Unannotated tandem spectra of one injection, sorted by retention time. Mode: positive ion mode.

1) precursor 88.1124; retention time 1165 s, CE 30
72.9988  1236
72.0452  270
71.0692  234
70.0663  10000
56.9431  263
56.0503  454

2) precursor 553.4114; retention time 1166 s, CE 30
542.3169  759
457.2771  732
431.3617  789
379.2152  878
365.1953  901
351.1821  2048
337.1662  1000
309.1385  840
283.0828  794
275.0758  1052
261.0653  3003
257.0673  1462
247.0457  3120
243.0515  2727
233.0326  1017
229.0361  2419
225.0421  1037
220.9958  1666
220.0175  1014
219.0177  10000
218.0224  1177
215.0218  2510
205.0004  1438
202.9859  762
202.0728  690
201.0063  9854
200.0100  1165
186.9892  1660
94.1020  809
91.8682  617

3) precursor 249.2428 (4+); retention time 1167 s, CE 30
464.4175  3140
257.4430  1438
238.9145  1647
234.9677  1699
223.0636  1471
220.9055  2377
205.5443  1322
204.1401  7495
202.9338  1777
161.0967  5332
140.1439  10000
110.4651  1320
109.1014  2134
104.9634  2920
95.0863  2449
85.6961  1434
84.9605  1763
76.2064  1255
70.4432  4834

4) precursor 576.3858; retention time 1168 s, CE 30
565.2129  1228
473.2753  2264
455.2616  10000
417.2146  2703
399.2034  6133
295.0644  1180
277.0553  2274
259.0450  1726
239.0056  3413
223.2818  1085
220.9927  4624
202.9832  1175
197.8097  1109
164.9300  1556
100.9304  1014
96.0245  1064
71.0528  2676
69.0440  1073
51.0240  977

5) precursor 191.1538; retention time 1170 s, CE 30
191.1536  10000
181.9868  56
177.9565  471
177.1312  66
163.9776  440
159.9458  175
149.1147  102
148.1128  2253
146.9622  156
145.9668  956
144.9586  98
141.9586  102
135.0831  349
131.9752  96
130.9630  70
128.9509  417
127.9567  443
119.9516  65
117.0738  132
113.9641  190
105.9350  137
103.0580  58
102.9480  64
100.1121  89
95.0169  130
93.0375  509
90.9490  70
89.9406  60
83.9301  58
79.0217  60
77.0057  71
75.0265  98
67.9356  90
61.0112  73
59.0503  341
57.0710  649

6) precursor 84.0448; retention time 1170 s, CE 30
84.0455  10000
71.9531  165
56.0503  1846
55.0553  493

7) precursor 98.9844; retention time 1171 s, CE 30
98.9846  10000
80.9746  67
71.0499  167
70.0657  98
56.9431  60

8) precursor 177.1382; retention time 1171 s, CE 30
177.1379  10000
163.9659  287
162.9609  150
159.0130  490
149.0233  582
145.9553  196
144.9487  151
135.9692  145
135.0997  110
134.9626  387
134.0970  2917
132.9672  138
132.0287  579
131.0363  370
130.0327  139
128.9509  149
119.9752  1032
118.9684  480
117.9594  733
116.9528  1203
115.9644  202
114.9569  418
108.9600  96
105.9350  190
101.9644  185
100.9593  661
95.0854  84
91.0544  128
90.9481  150
90.0176  612
89.0254  265
88.0223  595
84.9605  747
76.9333  229
72.9379  120
59.0502  229

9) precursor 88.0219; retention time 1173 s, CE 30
72.9988  1090
70.0657  10000
68.0504  238
56.9431  213
56.0503  468

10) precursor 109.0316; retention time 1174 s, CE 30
81.0707  5438
80.0503  4309
67.0553  10000

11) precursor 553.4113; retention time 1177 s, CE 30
460.7562  642
407.2452  1367
394.6600  606
379.2152  1065
376.8104  621
363.1847  577
351.1821  803
323.1505  874
313.1307  594
309.1385  871
295.1221  1086
261.0656  2595
257.0673  798
255.0890  720
247.0497  2036
245.0293  696
243.0503  3289
233.0326  1510
229.0361  2263
220.9958  643
220.0175  911
219.0146  10000
215.0218  2090
205.0004  1548
202.9859  735
201.0062  9390
186.9916  1331
54.0698  486

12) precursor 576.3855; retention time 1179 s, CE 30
473.2753  1805
456.2679  1998
455.2617  10000
417.2065  2085
399.1977  5928
334.1682  966
311.9412  1116
299.3750  933
239.0056  1840
220.9927  3447
174.9580  869
164.9300  1001
98.9724  1020
97.9163  971
72.0638  1438

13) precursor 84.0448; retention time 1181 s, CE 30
84.0455  10000
71.9525  97
56.0503  1851
55.0551  387

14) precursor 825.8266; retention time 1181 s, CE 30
783.3065  2869
357.3543  9819
315.3073  3303
301.2903  9478
283.2817  4138
161.9534  2401
135.0848  4343
117.0738  10000
112.0635  2549
93.9749  2281
93.0376  3608
85.1025  3291
71.0863  5327

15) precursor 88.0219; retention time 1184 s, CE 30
72.9988  1180
70.0657  10000
56.0503  468

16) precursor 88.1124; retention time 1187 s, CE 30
72.9988  1169
72.0451  387
71.0692  242
70.0657  10000
68.0504  232
56.0502  415

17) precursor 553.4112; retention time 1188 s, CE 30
407.2452  820
351.1821  748
323.1505  823
309.1385  743
261.0609  2900
257.0673  981
247.0461  2343
243.0506  3120
233.0326  1102
229.0361  1462
219.0150  8330
217.0031  715
215.0218  1903
205.0004  1963
201.0060  10000
200.0100  978
190.9857  897
186.9892  1423

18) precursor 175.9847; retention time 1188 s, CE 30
175.9875  216
161.9690  801
161.0088  3643
159.0130  216
148.9611  140
146.9943  180
143.9589  600
142.9617  211
134.0970  196
133.9747  444
132.9672  1185
131.0358  648
130.0326  8530
128.9509  147
118.9634  194
117.9800  2751
116.9717  1494
115.9642  2073
114.9570  3413
113.9639  333
106.9641  137
98.9602  351
95.0169  144
94.0657  153
92.9491  189
90.9481  141
90.0183  201
89.0254  440
88.0221  10000
86.0061  302
84.9604  371
82.9427  138
74.9384  393
73.9382  172
72.9379  315
69.8974  316

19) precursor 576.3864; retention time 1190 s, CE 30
473.2753  3022
456.2679  1536
455.2633  10000
417.2146  3015
399.1964  7124
277.0553  1420
259.0450  2477
239.0021  2935
223.8207  1418
220.9927  3699
164.9300  3367
108.0062  1224

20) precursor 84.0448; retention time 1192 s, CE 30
84.0447  10000
71.9525  223
56.9656  69
56.0503  1979
55.0553  423

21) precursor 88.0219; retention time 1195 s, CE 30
72.9988  1173
70.0657  10000
69.0707  210
68.0504  259
56.0504  410

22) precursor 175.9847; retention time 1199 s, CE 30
175.9875  173
161.9694  658
161.0090  2832
159.0137  257
149.0232  170
146.9943  144
143.9588  471
142.9600  142
134.0970  207
133.9744  283
132.9672  989
132.0284  112
131.0364  454
130.0326  8853
128.9509  135
118.9634  238
117.9800  2238
116.9720  1019
115.9643  1536
114.9572  2612
113.9646  239
100.9592  131
98.9600  282
95.0169  145
94.0657  106
92.9491  134
90.9481  128
90.0183  144
89.0254  293
88.0222  10000
86.0067  236
84.9605  199
74.9385  373
73.9382  110
72.9378  252
62.9908  129

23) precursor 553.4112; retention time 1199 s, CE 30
497.3278  779
460.7843  745
450.9444  757
444.0581  865
379.2152  1016
351.1821  965
331.1471  809
313.1307  875
307.0101  771
295.1221  939
285.0992  700
281.1056  782
274.2899  745
261.0656  2483
247.0497  1863
245.0329  777
243.0510  3596
241.0370  964
229.0361  1199
220.9958  1009
219.0148  7969
215.0218  1549
205.0004  1896
202.9831  1251
201.0065  10000
186.9892  818
151.1508  774
133.9558  676

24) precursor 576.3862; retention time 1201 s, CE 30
473.2753  2644
455.2634  10000
418.2187  1302
417.2146  2754
415.9325  1423
399.2043  6924
295.0644  1252
277.0553  1417
239.0021  2861
220.9927  4343
176.8297  1199
164.9300  1936

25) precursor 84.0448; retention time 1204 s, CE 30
84.0447  10000
71.9525  118
56.9656  99
56.0503  1981
55.0553  449

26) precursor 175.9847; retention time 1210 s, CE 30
175.9875  173
161.9688  613
161.0090  2440
159.0129  285
149.0232  149
146.9943  170
143.9590  365
137.0630  112
133.9749  190
132.9672  837
132.0284  146
131.0359  535
130.0327  8755
118.9634  242
117.9801  2059
116.9719  1042
115.9643  1396
114.9572  2410
113.9641  242
106.9641  126
102.9569  142
100.9592  155
98.9603  186
95.0169  188
94.0657  140
92.9483  141
90.0183  199
89.0257  339
88.0222  10000
86.0069  224
84.9605  269
82.9427  108
77.0063  114
74.9385  308
72.9379  138
62.9908  106

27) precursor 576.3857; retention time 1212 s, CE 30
473.2753  3054
455.2606  10000
417.2146  3103
399.2008  6616
308.8551  1410
281.2174  1445
278.8838  1594
259.0450  1715
239.0021  1771
220.9927  3323
202.9832  1545
164.9300  2559
61.0433  1635

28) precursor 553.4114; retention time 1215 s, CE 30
393.2361  1603
338.1666  1194
261.0616  1875
260.9256  1307
247.0461  2440
243.0550  3555
229.0361  1566
220.9958  1993
219.0177  10000
205.0004  2266
202.0075  1309
201.0064  8755
172.1647  1163

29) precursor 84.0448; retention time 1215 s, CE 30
84.0447  10000
72.0632  90
71.9525  130
57.0345  104
56.0503  1826
55.0552  228

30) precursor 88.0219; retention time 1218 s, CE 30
72.9988  1096
70.0657  10000
68.0504  213
56.0503  493

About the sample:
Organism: Homo sapiens
Acquired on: Agilent 6545 QTOF
This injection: extract: 80% methanol; material: breast cancer cells; strain: MDA-MB-231; genotype: KDM2B knockdown (shKDM2B); chromatography: Reversed phase; Agilent InfityLab Poroshell 120 SB-C18 (100 x 2.1mm, 2.7um)
Study: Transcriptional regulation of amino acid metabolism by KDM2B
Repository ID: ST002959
